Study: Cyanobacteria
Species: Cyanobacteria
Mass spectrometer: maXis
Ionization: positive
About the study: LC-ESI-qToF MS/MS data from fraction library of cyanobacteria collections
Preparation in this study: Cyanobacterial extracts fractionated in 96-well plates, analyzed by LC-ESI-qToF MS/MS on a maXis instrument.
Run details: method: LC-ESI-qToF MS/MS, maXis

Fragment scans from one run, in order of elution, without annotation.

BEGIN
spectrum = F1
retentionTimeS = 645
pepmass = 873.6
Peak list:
  315.2,3
  438.5,2
  441.3,98
  442.3,23
  443.3,6
  455.3,100
  456.3,25
  457.3,4
  457.3,5
  873.6,2
END

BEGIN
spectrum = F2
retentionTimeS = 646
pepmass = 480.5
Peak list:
  171.2,2
  248.7,2
  280.1,3
  293.5,3
  307.7,3
  346.3,2
  427.3,2
  441.1,3
  441.3,100
  442.3,33
  443.3,6
  477.3,3
  478.3,5
  480.6,24
END

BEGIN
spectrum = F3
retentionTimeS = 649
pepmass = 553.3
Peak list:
  254.3,13
  293.3,8
  315.2,8
  395.7,9
  424.2,8
  441.3,13
  455.3,100
  456.3,35
  458.3,11
  508.3,8
  530.2,9
  550.6,17
  551.4,11
  553.4,31
END

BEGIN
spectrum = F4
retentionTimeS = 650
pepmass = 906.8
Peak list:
  227.0,75
  327.0,11
  362.9,12
  455.3,55
  456.3,22
  471.3,100
  472.3,38
  473.3,30
  477.3,19
  498.9,14
  566.9,17
  634.9,12
  702.9,26
  770.9,19
END

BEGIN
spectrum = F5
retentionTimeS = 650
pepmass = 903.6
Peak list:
  227.0,32
  362.9,25
  441.3,11
  455.3,12
  466.5,13
  467.6,12
  471.3,100
  472.3,31
  473.3,17
  566.9,10
  634.9,17
  702.9,11
  839.5,12
  840.5,11
END

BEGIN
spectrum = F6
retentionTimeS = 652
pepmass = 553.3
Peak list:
  278.3,10
  315.2,8
  348.0,10
  351.0,9
  441.3,16
  455.3,100
  456.3,31
  464.5,8
  534.5,9
  550.5,9
  550.6,9
  551.7,9
  553.3,9
  553.4,20
END

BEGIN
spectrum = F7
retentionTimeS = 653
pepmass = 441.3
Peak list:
  166.4,1
  186.3,1
  186.8,1
  315.2,2
  322.0,1
  344.8,1
  360.0,1
  371.2,1
  390.2,1
  438.5,17
  439.5,10
  439.6,1
  441.2,2
  441.3,100
END

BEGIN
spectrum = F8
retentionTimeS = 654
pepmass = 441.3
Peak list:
  142.2,1
  227.0,1
  275.3,1
  283.4,1
  290.9,1
  317.2,1
  371.2,1
  372.2,1
  428.2,1
  438.5,15
  438.6,1
  439.5,11
  441.1,1
  441.3,100
END

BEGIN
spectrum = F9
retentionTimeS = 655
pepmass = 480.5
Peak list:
  134.1,9
  227.0,12
  239.0,10
  256.3,12
  405.0,9
  413.3,9
  438.3,10
  441.3,56
  442.3,22
  459.3,10
  477.3,14
  478.5,11
  480.5,40
  480.6,100
END

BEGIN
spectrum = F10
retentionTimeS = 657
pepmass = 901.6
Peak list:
  227.0,19
  362.9,14
  430.9,10
  455.3,48
  456.3,24
  466.5,14
  467.3,9
  468.5,10
  469.3,42
  470.3,14
  471.3,100
  471.3,13
  472.3,24
  702.9,10
END

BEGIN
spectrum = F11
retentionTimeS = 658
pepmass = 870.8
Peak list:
  159.0,3
  227.0,6
  315.1,4
  329.2,3
  438.5,15
  439.5,7
  441.3,100
  442.3,33
  443.3,3
  455.3,92
  456.3,27
  457.3,3
  566.9,2
  867.6,2
END

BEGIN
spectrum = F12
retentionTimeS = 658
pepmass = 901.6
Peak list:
  159.0,14
  227.0,47
  430.9,16
  455.3,100
  456.3,32
  466.5,26
  467.3,13
  469.3,84
  470.3,28
  471.3,99
  472.3,34
  473.3,14
  566.9,13
  634.9,18
END

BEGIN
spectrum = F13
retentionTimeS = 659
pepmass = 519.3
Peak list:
  233.2,8
  267.1,8
  268.3,8
  270.3,7
  317.9,7
  360.8,10
  385.9,7
  441.3,9
  454.8,7
  455.3,100
  456.3,14
  516.4,11
  519.3,12
  519.4,10
END

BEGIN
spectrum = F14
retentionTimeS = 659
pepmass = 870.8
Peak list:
  227.0,8
  315.2,2
  430.9,3
  434.3,2
  438.5,13
  439.5,5
  441.3,100
  442.3,32
  443.3,5
  455.3,75
  456.3,27
  457.3,3
  583.9,2
  634.9,2
END

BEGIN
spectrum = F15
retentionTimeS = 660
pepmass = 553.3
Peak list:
  289.2,12
  318.9,12
  416.9,12
  431.9,12
  441.3,15
  455.3,100
  455.4,12
  456.3,36
  457.3,17
  550.6,19
  550.7,14
  551.4,14
  553.4,32
  553.4,13
END

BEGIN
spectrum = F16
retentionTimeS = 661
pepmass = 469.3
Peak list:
  266.0,6
  286.9,7
  303.2,8
  329.2,6
  336.9,7
  410.2,6
  466.3,6
  466.5,29
  466.8,6
  467.3,13
  467.5,18
  467.6,6
  467.8,6
  469.3,100
END

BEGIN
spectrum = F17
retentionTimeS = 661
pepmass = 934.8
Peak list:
  86.3,13
  227.0,14
  253.0,11
  316.0,13
  320.9,14
  345.2,12
  362.9,17
  388.9,13
  431.0,15
  455.3,100
  456.3,29
  498.9,14
  502.5,15
  796.8,14
END

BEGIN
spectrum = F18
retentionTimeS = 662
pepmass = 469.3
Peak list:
  171.0,3
  248.8,4
  387.8,3
  427.3,3
  449.5,3
  466.2,3
  466.3,3
  466.5,18
  466.8,6
  467.3,10
  467.5,17
  469.2,3
  469.3,100
  469.4,5
END

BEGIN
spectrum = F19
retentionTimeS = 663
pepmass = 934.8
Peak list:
  227.0,37
  255.5,9
  294.9,16
  315.2,11
  320.9,14
  330.7,10
  362.9,12
  430.9,10
  455.3,100
  456.3,30
  485.3,10
  494.6,11
  498.9,29
  934.8,10
END

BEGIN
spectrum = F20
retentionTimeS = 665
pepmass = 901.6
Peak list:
  227.0,14
  329.2,4
  455.3,83
  455.4,3
  456.3,34
  457.3,5
  466.5,3
  469.3,100
  470.3,27
  471.3,6
  471.3,6
  702.9,5
  763.5,3
  901.6,4
END

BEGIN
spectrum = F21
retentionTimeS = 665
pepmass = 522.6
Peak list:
  145.9,8
  216.9,7
  226.9,9
  248.1,7
  252.9,10
  320.9,8
  388.8,9
  390.9,8
  455.3,97
  456.3,16
  457.3,10
  480.5,11
  520.6,10
  522.6,100
END

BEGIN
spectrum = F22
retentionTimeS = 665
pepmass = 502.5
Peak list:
  184.9,20
  227.0,19
  252.9,9
  320.9,18
  335.2,11
  368.8,9
  388.9,16
  459.3,10
  462.3,11
  466.3,10
  491.6,11
  499.4,21
  500.4,10
  502.5,100
END

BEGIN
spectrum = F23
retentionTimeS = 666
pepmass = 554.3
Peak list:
  159.0,7
  214.2,8
  254.3,6
  420.9,10
  441.2,17
  455.3,50
  456.3,10
  497.3,100
  498.3,38
  499.3,10
  551.3,7
  551.8,6
  552.6,10
  554.4,14
END

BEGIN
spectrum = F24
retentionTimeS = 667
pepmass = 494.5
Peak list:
  227.0,6
  241.2,1
  242.3,3
  270.3,2
  294.9,1
  329.2,1
  362.9,2
  448.4,1
  455.3,27
  456.3,13
  457.3,3
  492.5,2
  494.6,100
  494.6,1
END

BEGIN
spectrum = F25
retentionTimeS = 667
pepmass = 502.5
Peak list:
  146.1,9
  181.1,9
  227.0,40
  252.9,10
  320.9,23
  358.6,13
  362.9,16
  371.2,10
  429.9,10
  437.3,9
  459.7,10
  490.5,9
  500.4,9
  502.5,100
END

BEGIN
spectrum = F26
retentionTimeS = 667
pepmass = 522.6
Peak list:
  184.9,13
  266.3,9
  322.3,5
  388.9,5
  455.3,36
  456.3,13
  457.3,7
  480.5,10
  481.3,6
  505.6,6
  518.9,5
  519.3,5
  522.5,5
  522.6,100
END

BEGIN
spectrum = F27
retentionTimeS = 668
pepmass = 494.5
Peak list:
  159.0,2
  191.1,1
  227.0,3
  242.3,1
  270.3,2
  277.5,1
  296.2,1
  357.1,2
  453.8,2
  455.3,15
  456.3,3
  491.3,1
  494.4,2
  494.6,100
END

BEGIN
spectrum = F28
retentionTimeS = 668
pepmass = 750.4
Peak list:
  104.5,10
  227.0,24
  305.2,12
  309.1,10
  438.2,11
  709.4,100
  710.4,81
  711.4,53
  712.4,36
  713.4,26
  746.9,18
  747.6,13
  747.8,16
  750.5,15
END

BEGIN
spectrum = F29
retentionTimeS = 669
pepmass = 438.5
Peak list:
  175.6,4
  192.9,4
  214.2,8
  242.3,7
  265.2,4
  289.2,4
  362.9,4
  371.2,6
  399.2,4
  438.5,5
  438.5,100
  438.7,4
  438.8,4
  438.9,4
END

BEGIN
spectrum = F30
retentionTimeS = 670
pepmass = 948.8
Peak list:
  227.0,37
  257.1,10
  308.9,11
  371.2,9
  469.3,100
  470.3,26
  471.3,10
  490.2,10
  510.9,10
  522.6,13
  540.9,10
  676.9,10
  746.0,10
  948.8,10
END

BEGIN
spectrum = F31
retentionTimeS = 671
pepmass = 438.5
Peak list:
  214.3,4
  242.3,5
  249.0,4
  299.4,4
  300.9,4
  321.9,4
  371.0,4
  371.2,7
  406.2,4
  417.6,5
  436.3,4
  438.2,6
  438.4,4
  438.5,100
END

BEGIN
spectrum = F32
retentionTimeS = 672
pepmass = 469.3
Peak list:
  182.8,1
  197.0,1
  201.0,1
  264.9,1
  329.2,1
  386.4,1
  432.0,1
  451.7,1
  455.9,1
  466.3,1
  466.5,3
  467.3,1
  467.5,3
  469.3,100
END

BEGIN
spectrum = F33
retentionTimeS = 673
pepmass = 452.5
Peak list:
  195.8,16
  229.3,25
  234.7,17
  241.2,24
  268.8,16
  284.2,19
  371.2,23
  379.0,19
  385.2,32
  449.3,20
  450.3,20
  452.3,18
  452.5,100
  452.6,25
END

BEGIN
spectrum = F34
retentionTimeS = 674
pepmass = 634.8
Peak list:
  159.0,37
  160.0,9
  227.0,70
  362.9,100
  363.9,11
  394.5,11
  430.9,45
  431.9,10
  432.9,9
  433.0,10
  598.9,9
  631.4,15
  632.4,12
  634.5,10
END

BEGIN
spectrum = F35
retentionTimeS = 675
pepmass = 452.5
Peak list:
  184.9,12
  216.9,10
  228.3,11
  237.1,8
  256.3,8
  262.6,11
  299.0,9
  320.9,9
  381.3,10
  385.8,11
  447.5,9
  452.3,9
  452.4,9
  452.5,100
END

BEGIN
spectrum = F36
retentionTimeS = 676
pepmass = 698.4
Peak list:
  159.0,24
  219.1,10
  227.0,100
  249.2,13
  362.9,25
  415.3,9
  430.9,18
  498.9,15
  566.9,17
  567.0,11
  652.5,11
  695.0,10
  695.6,9
  698.5,76
END

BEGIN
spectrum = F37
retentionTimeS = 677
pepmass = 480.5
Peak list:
  102.1,6
  224.2,6
  228.2,15
  254.3,6
  256.3,13
  271.3,7
  310.3,8
  441.3,6
  462.5,6
  475.3,6
  478.3,6
  478.5,7
  480.5,82
  480.5,100
END

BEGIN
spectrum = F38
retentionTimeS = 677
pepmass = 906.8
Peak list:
  159.0,13
  227.0,100
  294.9,13
  362.9,72
  430.9,25
  455.3,14
  456.3,21
  457.3,13
  470.3,13
  566.9,15
  634.9,22
  702.9,30
  770.8,21
  839.5,12
END

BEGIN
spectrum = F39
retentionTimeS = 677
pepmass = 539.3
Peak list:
  130.0,10
  190.9,11
  201.1,10
  240.3,16
  399.2,15
  438.5,9
  469.3,100
  470.3,21
  471.9,9
  536.6,10
  536.6,14
  537.6,25
  537.6,15
  539.3,31
END

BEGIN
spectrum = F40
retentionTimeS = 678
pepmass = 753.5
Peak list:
  64.1,8
  159.0,7
  227.0,16
  243.1,9
  305.2,12
  313.3,9
  497.3,41
  498.3,12
  709.4,37
  710.4,30
  711.4,37
  712.4,16
  713.4,7
  753.5,100
END

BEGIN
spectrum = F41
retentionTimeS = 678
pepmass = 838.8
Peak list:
  159.0,24
  227.0,100
  228.0,13
  295.9,11
  362.9,38
  430.9,24
  498.9,13
  566.9,29
  583.3,12
  585.4,13
  634.9,18
  702.9,33
  702.9,12
  838.6,12
END

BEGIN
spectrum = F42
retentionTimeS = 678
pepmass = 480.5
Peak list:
  228.2,11
  228.3,7
  256.3,16
  256.3,8
  257.3,7
  270.3,7
  284.3,7
  285.3,7
  320.9,9
  445.3,9
  480.4,8
  480.5,7
  480.5,100
  480.5,57
END

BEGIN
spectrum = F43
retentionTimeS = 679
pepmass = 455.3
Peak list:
  123.1,7
  159.0,5
  184.9,7
  216.9,5
  227.0,5
  272.3,4
  386.2,4
  430.9,4
  452.3,5
  452.5,42
  452.8,5
  453.2,4
  453.5,33
  455.3,100
END

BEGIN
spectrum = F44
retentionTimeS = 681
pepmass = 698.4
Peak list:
  159.0,8
  227.0,42
  311.3,6
  362.9,20
  371.2,5
  427.1,5
  430.9,18
  431.9,5
  498.9,11
  566.9,18
  695.1,6
  695.6,5
  696.6,5
  698.5,100
END

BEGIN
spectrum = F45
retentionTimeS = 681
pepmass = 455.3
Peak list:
  250.9,8
  313.0,10
  315.2,8
  320.9,7
  363.2,10
  386.2,8
  430.2,7
  431.8,9
  452.3,7
  452.5,28
  453.3,8
  453.4,10
  453.5,21
  455.3,100
END

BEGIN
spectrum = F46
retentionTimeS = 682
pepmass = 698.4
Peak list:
  159.0,7
  227.0,21
  320.9,4
  362.9,8
  394.5,5
  430.9,13
  498.9,4
  537.4,4
  566.9,9
  634.9,7
  695.9,4
  696.0,4
  696.5,4
  698.5,100
END

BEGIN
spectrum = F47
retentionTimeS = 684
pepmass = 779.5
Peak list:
  135.1,13
  139.1,11
  184.1,13
  227.0,14
  351.3,12
  456.8,14
  463.1,11
  497.3,28
  523.4,13
  616.5,12
  699.0,12
  764.6,12
  777.6,24
  779.6,100
END

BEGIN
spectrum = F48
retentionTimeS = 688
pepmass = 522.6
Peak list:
  124.9,5
  154.1,7
  184.9,8
  201.0,5
  252.9,6
  295.2,5
  298.3,5
  320.9,6
  385.2,5
  483.4,6
  519.4,12
  520.6,7
  520.6,8
  522.6,100
END

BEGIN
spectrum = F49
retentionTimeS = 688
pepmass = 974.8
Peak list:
  133.1,12
  159.0,16
  226.9,100
  362.9,27
  388.9,11
  430.9,12
  498.9,15
  561.9,12
  566.9,18
  702.9,32
  753.5,13
  770.9,20
  838.8,18
  972.5,20
END

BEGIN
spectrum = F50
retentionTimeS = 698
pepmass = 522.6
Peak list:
  184.9,7
  216.9,7
  226.9,6
  255.3,6
  270.3,6
  365.0,6
  387.8,5
  388.8,7
  514.5,7
  519.3,5
  520.4,6
  520.5,12
  522.5,6
  522.6,100
END

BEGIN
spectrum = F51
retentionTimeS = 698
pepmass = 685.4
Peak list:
  159.0,9
  227.0,14
  236.2,7
  343.1,9
  352.8,7
  417.8,8
  455.1,8
  475.4,7
  549.4,12
  557.4,8
  566.9,14
  599.2,8
  685.4,100
  685.5,19
END

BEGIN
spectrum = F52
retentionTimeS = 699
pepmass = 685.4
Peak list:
  135.5,3
  142.9,2
  185.6,3
  227.0,8
  241.0,2
  244.0,2
  303.0,2
  456.8,2
  474.4,3
  552.3,2
  621.4,4
  682.6,5
  685.2,2
  685.4,100
END

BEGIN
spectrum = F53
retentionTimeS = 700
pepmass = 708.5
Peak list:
  227.0,15
  439.2,55
  495.3,100
  496.3,31
  497.3,22
  551.3,64
  552.3,45
  553.3,13
  607.4,26
  620.5,13
  663.5,73
  664.5,29
  665.5,20
  708.5,89
END

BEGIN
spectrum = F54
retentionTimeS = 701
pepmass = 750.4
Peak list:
  72.1,10
  227.0,16
  362.9,14
  498.9,11
  685.4,100
  686.4,41
  709.4,53
  710.4,19
  711.4,21
  712.4,36
  746.8,12
  747.0,12
  747.8,15
  748.5,12
END

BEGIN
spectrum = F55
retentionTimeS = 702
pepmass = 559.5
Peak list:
  217.9,9
  226.9,10
  326.9,7
  353.9,8
  355.1,7
  357.8,6
  358.2,6
  421.5,7
  507.4,6
  524.4,6
  524.8,6
  556.9,8
  559.4,16
  559.5,100
END

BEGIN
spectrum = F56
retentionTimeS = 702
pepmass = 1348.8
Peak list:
  164.6,3
  227.0,6
  552.3,3
  555.4,4
  568.8,4
  685.3,3
  685.4,100
  686.4,53
  687.4,15
  726.5,4
  748.5,3
  828.6,4
  850.7,4
  1348.9,6
END

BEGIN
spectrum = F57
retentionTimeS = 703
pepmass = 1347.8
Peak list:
  107.0,3
  227.0,3
  663.5,2
  681.7,2
  685.4,100
  685.6,3
  685.8,2
  686.4,45
  687.4,2
  687.4,14
  688.4,3
  702.9,3
  1347.7,2
  1347.9,15
END

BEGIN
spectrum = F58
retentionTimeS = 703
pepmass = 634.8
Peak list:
  91.0,10
  132.3,11
  150.9,8
  159.0,26
  160.0,9
  161.0,9
  226.9,100
  242.7,9
  359.5,12
  362.9,69
  430.9,49
  498.9,10
  632.4,9
  633.1,10
END

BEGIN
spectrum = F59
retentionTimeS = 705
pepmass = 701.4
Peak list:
  159.0,36
  227.0,61
  362.9,13
  430.9,99
  431.9,12
  439.2,9
  498.9,16
  510.5,9
  566.9,43
  567.9,13
  698.5,33
  699.0,24
  699.5,20
  701.4,100
END

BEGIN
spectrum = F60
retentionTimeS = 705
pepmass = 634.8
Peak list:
  121.6,9
  159.0,46
  160.0,10
  203.1,9
  227.0,100
  298.1,9
  362.9,84
  363.9,14
  430.9,47
  431.9,28
  432.0,10
  499.9,11
  548.4,10
  568.8,11
END

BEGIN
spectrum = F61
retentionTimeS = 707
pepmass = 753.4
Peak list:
  159.0,9
  227.0,15
  497.3,7
  685.4,100
  686.4,51
  687.4,17
  693.3,8
  709.4,26
  710.4,25
  711.4,28
  712.4,18
  750.6,7
  753.4,8
  753.5,13
END

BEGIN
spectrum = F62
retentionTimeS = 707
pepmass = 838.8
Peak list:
  159.0,15
  173.1,11
  175.1,9
  227.0,100
  362.9,13
  430.9,10
  463.4,9
  566.9,32
  634.9,16
  634.9,10
  702.9,34
  703.9,13
  770.9,10
  838.8,11
END

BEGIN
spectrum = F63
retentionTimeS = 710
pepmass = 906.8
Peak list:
  159.0,13
  201.4,10
  227.0,100
  294.9,18
  362.9,27
  430.9,21
  498.9,11
  566.9,18
  634.9,30
  686.4,12
  702.9,29
  704.9,11
  770.9,18
  838.8,18
END

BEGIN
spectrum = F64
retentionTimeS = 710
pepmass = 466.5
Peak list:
  159.0,12
  214.2,8
  215.3,9
  226.9,10
  228.0,7
  228.9,9
  242.3,15
  270.3,8
  369.6,9
  400.2,7
  408.5,9
  463.3,9
  466.5,100
  466.8,9
END

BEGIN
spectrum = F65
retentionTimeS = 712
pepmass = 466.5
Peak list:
  130.0,7
  159.0,7
  226.9,20
  228.0,5
  229.9,5
  242.3,8
  247.0,6
  292.9,5
  444.0,5
  463.3,5
  463.8,5
  466.3,5
  466.5,100
  466.8,10
END

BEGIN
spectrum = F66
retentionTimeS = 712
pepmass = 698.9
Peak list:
  225.7,9
  227.0,100
  242.9,12
  362.9,41
  426.9,9
  429.3,9
  430.9,51
  460.4,10
  498.9,22
  566.9,38
  632.4,11
  661.9,17
  695.6,13
  699.0,31
END

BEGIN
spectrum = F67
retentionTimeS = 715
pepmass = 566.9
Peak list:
  62.9,8
  159.0,32
  227.0,100
  228.0,16
  229.0,8
  294.9,15
  314.4,8
  362.9,54
  430.9,27
  519.6,8
  520.6,13
  566.5,10
  566.5,8
  566.9,13
END

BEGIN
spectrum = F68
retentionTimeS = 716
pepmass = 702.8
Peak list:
  159.0,40
  227.0,99
  294.9,20
  362.9,43
  430.9,100
  431.9,20
  445.3,13
  498.9,34
  551.3,13
  566.9,19
  568.9,12
  634.9,18
  699.0,19
  702.6,26
END

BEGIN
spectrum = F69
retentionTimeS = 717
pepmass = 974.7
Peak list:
  159.0,12
  227.0,100
  294.9,24
  362.9,47
  430.9,28
  431.9,11
  494.6,10
  566.9,11
  622.7,9
  634.9,9
  702.9,27
  770.8,28
  838.8,19
  972.7,13
END

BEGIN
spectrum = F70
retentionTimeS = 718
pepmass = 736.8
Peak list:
  49.2,10
  159.0,10
  227.0,100
  362.9,39
  363.9,17
  430.9,37
  432.9,16
  498.9,11
  566.9,32
  593.8,11
  699.5,13
  710.1,15
  733.6,11
  736.5,11
END

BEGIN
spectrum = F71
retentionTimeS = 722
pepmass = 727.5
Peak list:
  159.0,2
  227.0,4
  362.9,2
  685.4,100
  686.4,42
  687.4,12
  723.5,2
  727.5,11
  727.8,2
END

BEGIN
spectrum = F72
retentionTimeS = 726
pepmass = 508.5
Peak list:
  81.8,4
  169.2,4
  256.3,11
  256.3,5
  285.3,4
  286.3,4
  345.9,4
  346.2,5
  363.8,5
  371.2,9
  439.2,4
  441.1,4
  454.5,5
  508.5,100
END

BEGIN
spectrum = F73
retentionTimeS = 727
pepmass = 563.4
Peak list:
  159.0,15
  227.0,42
  294.9,26
  362.9,24
  430.9,26
  431.9,5
  437.5,5
  461.2,5
  493.1,5
  560.4,12
  561.4,6
  561.5,7
  563.4,10
  563.5,100
END

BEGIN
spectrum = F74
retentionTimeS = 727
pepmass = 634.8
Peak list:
  145.7,9
  159.0,52
  227.0,51
  228.0,14
  362.9,46
  363.0,10
  363.9,13
  430.9,53
  498.9,27
  540.1,10
  563.5,100
  564.5,80
  565.5,42
  606.4,10
END

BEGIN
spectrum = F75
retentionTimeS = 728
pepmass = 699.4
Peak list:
  73.8,12
  159.0,42
  227.0,100
  362.9,26
  430.9,72
  431.9,17
  498.9,20
  563.5,62
  564.5,50
  565.5,17
  566.9,31
  697.7,14
  699.6,14
  699.7,14
END

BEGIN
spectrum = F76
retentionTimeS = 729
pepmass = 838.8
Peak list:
  159.0,16
  227.0,100
  228.0,12
  294.9,32
  317.2,6
  362.9,12
  430.9,12
  431.9,7
  498.9,6
  563.5,7
  566.9,19
  634.9,6
  702.9,17
  838.8,5
END

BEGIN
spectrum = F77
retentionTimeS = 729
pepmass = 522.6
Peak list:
  159.0,5
  213.1,6
  226.3,5
  227.0,5
  252.9,4
  270.3,9
  317.9,5
  385.2,6
  457.2,5
  490.3,5
  519.4,7
  520.3,5
  520.6,14
  522.6,100
END

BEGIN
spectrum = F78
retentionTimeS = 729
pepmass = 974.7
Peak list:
  159.0,30
  227.0,100
  315.2,10
  362.9,15
  404.2,9
  430.9,44
  466.5,12
  563.5,10
  702.9,10
  770.9,16
  838.8,16
  906.8,14
  971.7,8
  974.7,12
END

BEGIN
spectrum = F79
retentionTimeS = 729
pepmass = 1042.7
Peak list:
  159.0,17
  227.0,100
  294.9,16
  362.9,56
  363.9,29
  364.0,16
  430.9,44
  498.9,73
  499.9,14
  563.5,15
  702.9,17
  770.8,15
  838.8,13
  906.8,15
END

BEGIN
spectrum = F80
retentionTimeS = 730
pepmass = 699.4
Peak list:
  159.0,25
  227.0,33
  312.3,7
  362.9,9
  430.9,22
  498.9,19
  563.5,100
  564.5,43
  565.5,14
  566.9,11
  634.9,9
  635.4,7
  699.0,15
  699.5,9
END

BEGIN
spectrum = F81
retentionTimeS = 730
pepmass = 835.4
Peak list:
  159.0,29
  175.1,6
  227.0,100
  294.9,37
  295.9,12
  362.9,9
  430.9,18
  498.9,13
  563.5,16
  564.5,7
  566.9,16
  634.9,11
  702.9,20
  833.6,8
END

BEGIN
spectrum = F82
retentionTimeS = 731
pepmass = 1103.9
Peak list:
  159.0,9
  227.0,26
  243.4,5
  362.9,6
  420.9,6
  430.9,19
  467.5,6
  498.9,7
  563.5,100
  564.5,28
  565.5,24
  566.9,18
  702.9,7
  838.8,8
END

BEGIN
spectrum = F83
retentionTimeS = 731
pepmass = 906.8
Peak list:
  159.0,44
  227.0,100
  229.0,7
  362.9,40
  370.9,8
  498.9,10
  563.5,8
  577.3,7
  634.9,8
  702.2,7
  702.9,14
  770.9,14
  838.8,8
  904.6,9
END

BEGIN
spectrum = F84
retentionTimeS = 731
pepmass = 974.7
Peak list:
  159.0,17
  191.4,11
  227.0,100
  231.1,12
  294.9,13
  362.9,60
  430.9,84
  431.9,14
  432.9,12
  466.5,38
  563.5,14
  702.9,24
  974.7,13
  974.8,12
END

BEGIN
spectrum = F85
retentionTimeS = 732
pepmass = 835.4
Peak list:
  159.0,38
  227.0,100
  294.9,49
  362.9,18
  430.9,9
  498.9,9
  563.5,12
  566.9,16
  577.4,8
  592.9,7
  634.9,22
  635.9,8
  702.9,12
  833.6,7
END

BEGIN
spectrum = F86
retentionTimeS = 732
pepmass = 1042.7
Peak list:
  159.0,15
  227.0,100
  228.0,11
  294.9,23
  362.9,55
  383.1,9
  430.9,49
  498.9,26
  499.9,15
  530.5,12
  770.8,18
  770.9,16
  838.8,19
  906.8,10
END

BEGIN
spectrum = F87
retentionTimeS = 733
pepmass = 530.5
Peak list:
  227.0,11
  240.3,3
  337.6,2
  365.8,2
  415.8,2
  495.4,2
  496.3,2
  501.6,3
  515.5,2
  520.4,2
  527.4,3
  528.5,5
  530.4,3
  530.5,100
END

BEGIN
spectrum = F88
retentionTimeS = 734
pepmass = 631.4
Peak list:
  124.1,8
  159.0,22
  227.0,33
  357.1,6
  362.9,27
  430.9,25
  498.9,8
  530.5,8
  563.5,100
  564.5,48
  565.5,7
  629.5,8
  631.4,9
  631.5,14
END

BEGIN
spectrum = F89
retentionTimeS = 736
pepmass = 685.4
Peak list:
  118.1,2
  159.0,3
  206.1,2
  227.0,4
  363.3,2
  490.7,2
  520.6,3
  550.8,2
  627.6,2
  651.4,2
  685.0,2
  685.1,2
  685.3,2
  685.4,100
END

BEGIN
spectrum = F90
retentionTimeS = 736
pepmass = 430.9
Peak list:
  134.9,6
  147.0,6
  159.0,20
  172.1,4
  222.3,4
  227.0,100
  228.0,5
  235.1,5
  294.9,9
  321.3,4
  362.9,12
  428.3,5
  429.3,7
  431.0,4
END

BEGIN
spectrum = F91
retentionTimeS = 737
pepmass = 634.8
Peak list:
  73.9,14
  159.0,39
  227.0,98
  294.9,11
  296.0,12
  362.9,100
  364.0,10
  430.9,59
  432.0,14
  498.9,20
  563.5,41
  564.5,31
  565.5,24
  566.9,18
END
